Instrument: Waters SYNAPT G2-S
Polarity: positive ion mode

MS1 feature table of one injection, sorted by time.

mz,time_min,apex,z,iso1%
131.086,1.95,3.3e3,-,-
191.143,1.95,2.1e3,-,-
425.178,1.95,1.8e3,-,-
173.132,1.95,1.8e3,-,-
287.055,1.97,4.7e3,-,-
253.119,1.97,1.5e3,-,-
286.110,1.97,1.3e3,-,-
229.105,1.97,8.2e2,-,-
179.107,1.99,3.6e3,-,-
136.076,1.99,2.1e3,-,-
125.096,1.99,1.7e3,-,-
159.092,1.99,1.4e3,-,-
161.096,1.99,1.2e3,-,-
257.127,1.99,6.3e2,-,-
342.191,2.00,4.4e3,-,-
151.112,2.00,4.1e3,-,-
296.160,2.00,2.4e3,-,-
206.047,2.00,1.4e3,-,-
177.102,2.00,9.6e2,-,-
233.116,2.00,8.9e2,-,-
303.155,2.02,5.7e3,-,-
192.065,2.02,4.0e3,-,-
123.117,2.02,3.6e3,-,-
195.077,2.02,1.9e3,-,-
427.193,2.02,1.1e3,-,-
217.123,2.02,7.0e2,-,-
282.132,2.02,6.3e2,-,-
289.071,2.04,4.4e3,-,-
465.103,2.04,2.4e3,-,-
236.091,2.04,1.9e3,-,-
206.082,2.04,1.5e3,-,-
223.133,2.04,9.6e2,-,-
221.081,2.04,4.3e2,-,-
118.066,2.05,3.7e3,-,-
237.123,2.05,2.5e3,-,-
353.084,2.05,2.0e3,-,-
137.096,2.05,1.7e3,-,-
252.122,2.05,1.5e3,-,-
302.196,2.05,1.3e3,-,-
250.144,2.05,8.7e2,-,-
